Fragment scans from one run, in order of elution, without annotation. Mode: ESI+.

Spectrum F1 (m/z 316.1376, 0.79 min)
95.0833 6
123.0846 5
228.1239 46
237.0687 7
237.1149 6
257.1821 7
264.9068 6
270.1302 10
279.0784 6
316.1383 100

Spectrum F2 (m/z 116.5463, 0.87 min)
102.6576 7
105.0373 40
114.0467 48
116.5482 100

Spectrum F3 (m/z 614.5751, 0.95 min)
114.0437 21
154.0749 100
209.0739 18
307.1406 28
393.8572 18
437.1015 23
462.9822 17
547.5303 45
548.0354 18
556.5334 22

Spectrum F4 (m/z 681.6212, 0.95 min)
154.0744 100
191.0576 18
209.0667 9
307.1446 27
547.5298 57
548.0279 17
548.5320 9
556.5326 28
557.0349 12
614.5798 12

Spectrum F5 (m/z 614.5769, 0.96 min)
154.0735 54
155.0794 7
339.9328 8
459.9424 8
463.0208 8
475.0342 10
479.2132 9
547.5266 100
548.0328 16
556.5270 25

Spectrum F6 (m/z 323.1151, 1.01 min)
148.9922 28
187.0053 25
189.0162 20
205.0198 31
207.0188 19
219.0489 19
234.0661 19
278.0805 24
321.1490 26
323.1138 100

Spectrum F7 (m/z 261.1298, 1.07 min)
84.0434 6
129.0487 5
129.1038 5
161.9052 7
203.0586 7
219.0545 11
227.0807 8
236.9981 6
237.0665 32
261.1302 100

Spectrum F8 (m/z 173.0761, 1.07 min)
124.9755 9
144.4243 2
154.0734 46
173.0771 100

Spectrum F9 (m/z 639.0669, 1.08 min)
303.9971 27
316.8548 19
317.8457 18
334.8588 49
388.8922 27
389.8992 23
504.9826 100
505.9879 25
506.9789 21
622.1528 25

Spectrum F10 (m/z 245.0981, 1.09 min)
192.0531 9
205.0096 9
221.0773 17
222.0477 17
237.0653 11
245.0983 100

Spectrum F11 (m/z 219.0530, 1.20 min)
149.0116 23
151.0303 41
154.1101 34
164.0029 28
173.0262 24
184.0818 25
191.0684 38
209.0701 100
210.0696 25
219.0523 23

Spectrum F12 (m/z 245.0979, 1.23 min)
105.0368 11
191.0549 7
211.0488 14
211.1477 12
216.9830 9
219.0232 8
227.0343 10
229.1137 10
230.9344 13
245.0999 100

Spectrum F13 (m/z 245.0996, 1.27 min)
154.0637 14
188.0707 9
191.0683 13
203.9894 11
222.9598 8
245.0992 100

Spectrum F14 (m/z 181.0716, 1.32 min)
124.0569 30
139.9807 21
141.9577 19
159.9708 42
162.0089 22
175.9854 9
181.0697 100

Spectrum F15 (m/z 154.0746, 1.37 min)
106.9966 40
112.0639 60
117.9355 74
118.0905 68
133.0520 100
134.9873 49
136.1053 72
146.0215 53
149.9634 48
154.0718 89

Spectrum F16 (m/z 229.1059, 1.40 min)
116.0671 18
118.0840 35
183.1131 30
184.1133 8
191.9359 15
199.9971 6
229.1043 100

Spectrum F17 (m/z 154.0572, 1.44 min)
96.0357 25
97.0095 20
110.0343 33
124.9967 8
132.0433 62
132.0671 18
136.0756 21
138.9329 4
141.0516 24
154.0599 100

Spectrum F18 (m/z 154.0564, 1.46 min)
116.0092 12
116.9724 14
131.9808 9
132.0424 14
132.9974 4
133.0305 13
141.0451 24
154.0585 100

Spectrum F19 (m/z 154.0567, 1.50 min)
121.0258 9
125.0592 3
134.9941 5
141.0500 22
148.0190 5
151.0243 6
154.0549 100

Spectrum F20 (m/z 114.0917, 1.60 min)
93.5175 12
114.0900 100

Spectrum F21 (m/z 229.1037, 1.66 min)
87.1019 13
102.0904 13
188.9698 13
192.0789 15
211.9984 10
229.1025 100

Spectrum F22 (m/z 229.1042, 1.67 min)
117.0740 12
157.0761 10
177.9770 13
214.1915 22
229.1072 100

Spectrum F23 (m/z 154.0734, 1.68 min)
84.9668 54
87.0299 99
92.9658 12
113.9601 57
120.0434 100
122.0250 7
131.9676 30
133.0158 49
136.9503 49
151.0251 42

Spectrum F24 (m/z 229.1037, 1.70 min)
116.0693 10
132.9561 4
133.0211 4
150.0379 3
168.0540 7
168.9338 6
209.9504 5
212.9950 7
219.9894 9
229.1032 100

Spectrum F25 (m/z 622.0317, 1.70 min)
282.9101 20
331.9546 34
370.3722 17
435.9817 22
476.0228 17
557.2674 17
558.0206 35
567.4081 17
586.9679 16
622.0344 100

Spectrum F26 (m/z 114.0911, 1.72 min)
97.0308 12
114.0911 100

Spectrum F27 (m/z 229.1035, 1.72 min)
86.0964 31
116.0009 16
116.0674 31
118.9901 10
133.0155 12
163.9352 15
182.9344 15
209.0680 11
229.1053 100

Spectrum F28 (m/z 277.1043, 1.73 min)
107.0717 21
147.1106 15
194.9043 19
219.1528 19
230.2004 16
230.9974 14
234.9465 25
235.0286 13
248.9421 15
277.1041 100

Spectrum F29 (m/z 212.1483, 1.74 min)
125.9872 25
149.0549 27
166.9944 35
170.9543 29
172.1232 22
182.9914 6
191.0776 38
194.9931 26
195.1223 100

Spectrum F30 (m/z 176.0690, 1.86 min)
114.0430 6
121.9538 4
132.0444 5
133.9805 6
135.1069 5
154.0545 18
154.9751 6
157.9663 4
163.0278 5
176.0700 100

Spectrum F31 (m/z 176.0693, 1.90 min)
100.9820 3
103.9472 3
117.9363 2
132.0329 2
138.9613 2
154.0548 13
154.9849 2
158.9669 5
163.0615 3
176.0700 100

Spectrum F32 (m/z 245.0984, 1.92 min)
100.9345 2
207.0509 7
224.1644 7
228.9582 6
229.2347 7
232.9672 2
245.0962 100

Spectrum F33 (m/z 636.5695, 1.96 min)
176.0707 100
238.8707 9
253.0867 5
316.8489 8
351.1337 10
351.3130 7
390.7641 9
425.9174 8
483.8951 6
494.8196 7

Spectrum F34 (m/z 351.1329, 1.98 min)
237.0641 21
239.0724 16
255.0414 18
255.1635 19
258.9681 16
314.8707 28
333.0212 17
340.9076 17
349.1368 26
351.1334 100

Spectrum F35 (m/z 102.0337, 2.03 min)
79.0159 24
84.9598 63
84.9826 16
88.0219 100
97.0282 44
100.0313 26
102.0335 4

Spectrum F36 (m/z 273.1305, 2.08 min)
156.0622 8
217.8932 11
228.0886 7
235.0332 7
235.9491 10
242.9169 9
254.9025 6
255.0063 12
256.2598 8
273.1273 100

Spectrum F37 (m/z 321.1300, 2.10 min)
105.9712 3
201.1835 4
213.1610 2
224.8891 4
243.1305 2
261.1335 4
291.1074 3
301.9933 3
319.1462 8
321.1311 100

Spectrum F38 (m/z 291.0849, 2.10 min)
95.0501 23
123.0469 42
139.0391 88
151.0419 26
157.0798 100
161.0597 21
166.0595 25
179.0723 28
207.0609 40
289.1250 32

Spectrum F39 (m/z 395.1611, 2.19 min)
175.0400 3
233.0695 4
263.0803 3
296.1818 3
307.1057 5
307.1500 3
336.1644 3
351.1302 9
393.1577 3
395.1639 100

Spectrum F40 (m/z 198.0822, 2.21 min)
132.0421 2
154.0565 10
167.0616 1
175.0288 1
176.0695 17
177.0631 1
181.0353 1
189.0414 2
193.0374 1
198.0826 100

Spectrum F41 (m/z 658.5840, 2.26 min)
176.0692 4
198.0830 100
199.0811 13
257.0639 6
322.8684 4
386.8324 4
390.3476 4
546.7626 4
600.1519 6
642.9816 4

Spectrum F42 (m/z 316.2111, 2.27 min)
102.0919 100
149.0646 40
179.0309 35
181.0812 32
184.0398 33
209.0739 34
219.0697 35
221.0900 29
266.8871 31
281.1001 60

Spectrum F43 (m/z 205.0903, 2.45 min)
126.0517 1
135.0570 1
136.0684 1
139.0531 4
152.0590 1
161.0641 16
174.0742 1
183.0776 27
189.0435 6
205.0896 100

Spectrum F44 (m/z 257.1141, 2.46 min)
162.0092 15
167.0686 19
182.0695 46
200.9562 13
202.1095 16
204.0795 16
215.0718 20
232.9985 14
239.1471 25
257.1144 100

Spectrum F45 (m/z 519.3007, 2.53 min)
89.0599 13
101.0618 11
133.0859 9
145.0858 11
189.1151 10
263.1411 9
483.2013 9
498.4900 8
507.4859 24
519.3021 100

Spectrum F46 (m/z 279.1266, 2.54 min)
167.0657 9
182.0720 8
204.0832 24
211.0909 20
219.0522 8
220.0557 7
226.0942 27
242.9034 7
257.1207 6
279.1261 100

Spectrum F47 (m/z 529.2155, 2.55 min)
133.0473 7
207.0559 10
248.0410 7
263.0804 11
475.9863 7
483.2130 100
483.2784 8
484.2093 22
485.2126 19
527.2416 42

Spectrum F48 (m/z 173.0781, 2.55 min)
82.0175 17
124.9713 11
173.0783 100

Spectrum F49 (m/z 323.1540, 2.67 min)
182.0691 8
189.0490 3
248.1071 3
257.1207 2
263.9910 2
279.1240 3
292.1320 3
301.1407 4
304.1854 2
323.1523 100

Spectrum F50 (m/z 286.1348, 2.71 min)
108.0448 6
143.1166 6
156.0128 16
183.0754 5
189.0778 9
219.0508 5
220.0933 6
233.0997 5
264.1208 21
286.1354 100

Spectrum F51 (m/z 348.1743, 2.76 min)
181.0498 5
202.1046 5
216.1202 6
280.1268 5
291.1559 5
315.1701 5
327.1385 6
338.8958 6
345.6623 9
348.1756 100

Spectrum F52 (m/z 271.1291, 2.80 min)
205.0890 13
216.9383 6
227.1193 5
228.0706 7
233.0713 5
240.1100 7
249.0645 6
249.1226 13
252.9669 7
271.1306 100

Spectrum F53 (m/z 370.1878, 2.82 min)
83.0455 4
176.1024 4
184.0551 5
187.1035 5
311.0911 5
359.1946 9
367.6986 5
368.1815 15
368.6755 4
370.1869 100

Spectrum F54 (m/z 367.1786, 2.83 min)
211.0921 5
219.0475 4
301.1383 4
307.1069 4
333.1705 7
341.6566 6
342.1560 4
345.1701 9
359.1904 7
367.1786 100

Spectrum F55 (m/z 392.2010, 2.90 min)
121.0093 5
133.0816 6
317.1625 5
322.1081 5
347.1716 6
359.6987 6
389.2130 5
389.6913 9
390.1974 12
392.2008 100

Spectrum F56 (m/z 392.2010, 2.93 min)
89.0610 41
109.0757 12
133.0839 29
198.0859 12
239.1593 12
296.9190 11
311.3009 15
364.4132 11
389.6863 18
392.2010 100

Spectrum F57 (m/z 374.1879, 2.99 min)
89.0574 6
133.0844 10
305.1550 5
352.1739 11
352.6780 5
355.2096 5
355.7198 4
366.2048 7
366.6991 4
374.1869 100

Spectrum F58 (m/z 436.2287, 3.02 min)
89.0630 7
360.8730 6
378.9270 6
403.2210 7
423.2239 8
425.2343 14
425.7338 6
433.7205 19
434.2251 11
436.2267 100

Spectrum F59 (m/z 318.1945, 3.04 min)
89.0610 71
133.0856 77
158.9998 25
177.1114 100
233.0955 19
239.1448 22
240.0806 28
288.0891 21
297.1012 32
315.1074 21

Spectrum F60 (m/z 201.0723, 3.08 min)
118.0484 12
159.9638 12
176.9758 6
181.9873 5
184.9671 10
201.0737 100

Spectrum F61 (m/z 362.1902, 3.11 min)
89.0620 3
90.0654 3
133.0834 4
134.0876 3
177.1138 4
221.1361 4
263.0833 6
359.6843 5
360.1930 11
362.1913 100

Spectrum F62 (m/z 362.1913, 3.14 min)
89.0621 100
116.0719 21
133.0858 79
138.0704 22
209.0412 21
227.0565 22
239.1494 25
245.0735 24
300.8797 29
318.9313 25

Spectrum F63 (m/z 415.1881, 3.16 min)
207.0544 8
215.0568 7
233.0679 21
251.0813 27
277.0950 26
381.2022 30
381.6991 11
392.1858 100
392.6855 38
393.1920 15

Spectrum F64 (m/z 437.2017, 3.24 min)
189.0374 16
207.0528 20
218.0951 14
233.0674 28
251.0748 16
332.9944 17
403.2059 31
406.2162 14
414.1995 100
414.6964 47

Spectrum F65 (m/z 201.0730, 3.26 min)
116.9748 5
158.9700 8
159.9730 4
183.1474 5
194.9977 6
198.9950 6
201.0730 100

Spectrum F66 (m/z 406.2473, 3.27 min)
89.0599 72
133.0862 100
134.0897 20
155.0990 13
164.1038 11
177.1122 79
178.1125 12
199.1235 20
221.1360 19
283.1794 23

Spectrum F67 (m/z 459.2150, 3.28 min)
189.0434 13
233.0710 42
251.0799 32
277.0977 26
392.1804 15
414.1974 16
425.2180 29
425.7223 23
436.2125 100
436.7189 65

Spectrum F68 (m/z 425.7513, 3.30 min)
89.0599 86
107.0717 8
133.0861 100
155.0993 8
177.1129 44
195.1249 6
221.1382 19
265.1652 5
283.1753 11
417.7421 6

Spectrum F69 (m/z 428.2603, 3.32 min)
89.0600 54
124.0803 6
133.0860 100
155.0990 9
164.1035 8
177.1125 41
199.1249 9
221.1370 18
283.1743 6
327.1996 7

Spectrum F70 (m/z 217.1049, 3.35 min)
151.1477 6
157.0841 6
162.9345 6
167.0350 8
179.1958 1
192.9816 5
209.0665 6
212.9495 3
217.1038 100

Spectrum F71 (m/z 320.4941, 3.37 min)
207.0511 21
218.1021 38
233.0702 100
240.1122 54
249.1179 54
251.0787 21
262.1295 26
271.1292 32
277.0959 100
284.1407 22

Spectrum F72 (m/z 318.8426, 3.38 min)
152.0594 75
153.0609 45
174.0722 100
175.0609 41
207.0558 65
211.8835 36
218.1015 35
232.9362 46
233.0658 46
284.1382 39

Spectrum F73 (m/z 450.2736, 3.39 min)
102.0647 17
124.0802 17
133.0863 100
146.0925 19
175.0674 17
221.1411 34
266.0721 23
317.2016 22
414.4987 19
414.8585 19

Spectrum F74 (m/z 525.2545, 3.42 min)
189.0400 26
233.0695 41
251.0849 29
277.0961 54
491.2575 85
491.7539 29
494.2691 42
502.2510 100
502.7470 49
503.2512 35

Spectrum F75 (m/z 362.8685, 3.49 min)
89.0591 47
189.0465 29
196.0827 33
207.0571 30
218.1011 64
233.0713 78
240.1104 43
251.0796 75
262.1255 36
277.0968 100

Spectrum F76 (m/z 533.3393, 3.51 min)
89.0607 36
133.0848 100
134.0877 15
177.1132 83
232.1280 17
239.1401 17
524.8235 31
525.3210 17
527.3023 84
527.8062 20

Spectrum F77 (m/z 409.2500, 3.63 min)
89.0605 63
102.0677 12
107.0680 10
133.0853 100
164.1042 12
166.0903 16
177.1112 70
178.1150 10
221.1356 22
283.1712 17

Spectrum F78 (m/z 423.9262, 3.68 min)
91.0732 19
133.0847 100
142.0947 18
144.0778 19
163.1088 19
166.0905 31
177.1111 59
221.1456 34
260.9096 19
303.0870 20

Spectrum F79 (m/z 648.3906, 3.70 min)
89.0601 35
107.0708 11
133.0862 100
146.0943 15
175.0936 19
177.1116 75
221.1368 49
243.1499 16
265.1719 19
646.3799 11

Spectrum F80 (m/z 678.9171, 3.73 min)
89.0624 15
117.0903 27
118.0913 13
133.0874 100
177.1097 73
210.1173 14
265.1635 19
348.7249 13
445.2191 14
678.9083 13

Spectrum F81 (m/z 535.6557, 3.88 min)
89.0576 100
133.0864 48
159.1112 28
177.1109 69
183.0357 28
189.1115 31
409.7689 28
496.5948 26
511.3267 39
526.2541 31

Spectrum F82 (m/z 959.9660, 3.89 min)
267.9173 20
336.4063 22
340.0262 22
345.0990 18
409.2090 18
423.1920 23
570.9207 20
712.2216 22
879.0073 21
959.9669 100

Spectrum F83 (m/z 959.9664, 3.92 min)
97.0659 25
368.9765 20
534.3207 19
618.2934 16
786.2884 15
844.2870 24
893.2051 15
954.9645 17
957.9959 17
959.9659 100

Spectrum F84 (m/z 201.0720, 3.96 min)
97.9655 6
159.9721 8
182.9551 8
188.9200 6
201.0729 100

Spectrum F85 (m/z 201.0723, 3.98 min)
182.9815 14
184.9678 7
194.9872 8
201.0727 100

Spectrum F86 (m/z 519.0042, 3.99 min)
157.0836 21
395.4782 19
405.8597 15
406.9942 13
487.2721 17
498.4960 24
504.7549 24
507.4973 100
507.9920 35
516.4977 23

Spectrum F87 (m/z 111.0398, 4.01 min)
74.9469 24
75.9453 26
88.0219 42
90.5253 100
93.2474 21
98.5128 34
99.5325 86
107.5174 60

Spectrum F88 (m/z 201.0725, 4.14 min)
156.1046 49
182.9914 45
183.9834 26
194.9883 100

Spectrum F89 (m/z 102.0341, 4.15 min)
84.9586 9
88.0237 100
97.0294 60

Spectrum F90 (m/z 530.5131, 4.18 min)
103.0771 88
133.0831 90
147.1017 100
177.1207 75
233.0679 87
235.7926 73
251.0782 63
499.5267 59
510.9282 69
513.4321 72

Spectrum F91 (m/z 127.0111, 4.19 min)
89.9628 100
98.9985 5
110.0081 54
116.5543 65

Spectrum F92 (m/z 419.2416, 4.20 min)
103.0744 15
104.0692 17
252.1312 12
336.8094 12
339.8923 14
361.8650 12
370.1579 11
376.0401 11
417.2769 13
419.2431 100

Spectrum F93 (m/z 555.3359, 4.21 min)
103.0759 100
113.0563 25
133.0906 24
191.1706 28
199.0956 24
207.0519 41
233.0677 24
240.1120 24
522.7768 27
540.2858 24

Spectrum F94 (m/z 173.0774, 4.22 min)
93.0719 12
131.9326 13
137.9665 11
142.9869 11
149.9398 9
153.9713 11
173.0804 100

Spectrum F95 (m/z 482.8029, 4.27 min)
99.0447 36
103.0777 61
104.0773 38
147.1013 85
177.1084 100
221.1390 50
239.1476 36
277.0949 41
293.1914 36
305.1530 38

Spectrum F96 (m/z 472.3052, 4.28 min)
89.0601 95
131.0843 42
133.0876 100
193.0545 41
239.1553 47
268.8759 54
342.2175 44
407.3801 45
453.7468 45
470.7809 46

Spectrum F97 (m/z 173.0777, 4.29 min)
106.9641 7
133.9771 30
173.0768 100

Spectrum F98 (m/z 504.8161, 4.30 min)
89.0639 52
103.0757 49
133.0868 100
147.1043 64
177.1112 54
221.1384 31
223.1564 34
456.9192 30
502.2989 33
503.2802 34

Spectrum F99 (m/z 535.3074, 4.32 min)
89.0611 18
102.0672 14
133.0853 46
188.1021 13
268.1116 13
399.3600 16
467.6917 14
503.9329 14
533.3019 14
535.3127 100

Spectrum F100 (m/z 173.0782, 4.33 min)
85.1020 45
120.9510 65
131.0829 39
149.9391 45
155.9967 100
156.9584 9
167.0254 51
167.9487 33

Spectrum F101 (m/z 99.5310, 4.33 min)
88.0228 74
90.5259 62
91.4333 19
97.5240 100
99.5312 98

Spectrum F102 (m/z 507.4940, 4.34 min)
89.0600 72
133.0852 27
177.1120 28
311.8729 31
348.9846 34
433.9514 42
457.8484 26
498.4987 74
503.5687 26
507.4951 100

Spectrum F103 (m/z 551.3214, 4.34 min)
103.0736 21
117.0903 11
133.0847 15
147.1056 10
177.1118 21
233.0742 9
277.0935 9
415.6639 10
548.8339 16
551.3199 100

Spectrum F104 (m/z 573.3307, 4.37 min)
147.1016 50
195.1070 21
389.8578 18
506.9002 18
513.8137 19
570.3191 28
570.8580 40
571.2988 23
571.3414 40
573.3337 100

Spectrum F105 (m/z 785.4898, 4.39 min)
211.0803 5
280.1528 4
320.6554 5
491.9245 5
593.4000 4
616.9758 6
743.7504 6
746.9830 4
783.9626 4
785.4797 100

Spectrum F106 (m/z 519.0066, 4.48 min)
103.0735 40
158.0936 20
159.0884 18
168.9786 18
236.9604 27
309.1696 19
341.2242 20
490.2872 25
507.5031 100
507.9977 31

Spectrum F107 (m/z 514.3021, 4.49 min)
87.0499 7
103.0739 21
133.0860 12
147.1035 12
170.0883 7
177.1136 17
318.8167 7
511.7971 10
512.3391 7
514.3013 100

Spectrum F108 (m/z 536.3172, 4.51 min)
89.0571 10
103.0734 36
117.0934 10
147.1008 22
171.1364 11
191.1251 12
517.3222 10
521.8082 10
534.3392 22
536.3113 100

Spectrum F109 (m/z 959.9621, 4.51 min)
290.2108 16
485.9114 16
771.4639 15
801.2472 15
826.9761 16
830.3040 14
893.7652 15
940.5614 16
944.6591 19
959.9680 100

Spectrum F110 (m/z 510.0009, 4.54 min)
171.1370 21
244.0384 22
284.8531 17
321.9223 17
351.1348 21
389.8437 18
454.9364 19
507.3080 29
507.5007 100
507.9983 44

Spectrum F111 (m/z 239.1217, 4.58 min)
133.0929 4
151.0466 4
171.1379 11
174.0594 6
175.0276 7
175.0626 5
176.0686 23
177.0678 4
192.0815 4
239.1216 100

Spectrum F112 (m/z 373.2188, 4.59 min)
111.0436 13
155.0691 9
162.9964 9
173.0808 51
174.0817 14
199.0604 10
254.9330 10
326.3427 10
331.1521 10
373.2202 100

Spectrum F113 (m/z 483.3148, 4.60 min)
133.0867 6
145.0811 3
171.1375 100
172.1433 8
245.1760 3
289.2034 12
333.2253 9
377.2500 8
434.2105 4
480.9453 4

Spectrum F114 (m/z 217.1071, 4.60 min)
154.0575 44
155.0582 3
157.0124 1
160.9936 4
171.1373 5
189.0415 2
191.0620 3
193.0369 3
209.1104 2
217.1071 100

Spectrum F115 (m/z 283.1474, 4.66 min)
171.1365 8
198.0874 4
207.0500 4
219.0535 4
220.0957 20
237.0660 6
240.2339 3
263.0774 5
264.0841 4
283.1483 100

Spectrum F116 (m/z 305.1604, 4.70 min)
154.0525 3
171.1370 13
211.0877 2
219.0582 2
233.0683 5
233.1054 4
242.1093 24
263.0811 7
283.1504 3
305.1615 100

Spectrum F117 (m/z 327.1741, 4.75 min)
171.1383 18
175.0263 3
211.0907 5
233.0704 3
233.1054 4
255.1189 7
263.0789 4
264.1224 11
307.1047 7
327.1751 100

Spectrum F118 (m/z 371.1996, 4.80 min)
145.0559 3
171.1364 12
233.1091 3
255.1124 4
263.0760 4
277.1279 4
299.1419 11
308.1461 5
333.1286 3
371.1995 100

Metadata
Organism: Homo sapiens
Instrument: maXis
Preparation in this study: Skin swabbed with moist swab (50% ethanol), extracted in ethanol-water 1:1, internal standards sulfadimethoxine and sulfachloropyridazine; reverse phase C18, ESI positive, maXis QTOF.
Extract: ethanol-water 1:1
Material: facial skin swab
Method: C18 reverse phase, ESI positive, maXis
Clinical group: healthy
Dataset: Shiseido skin samples
Keywords: skin, beauty products
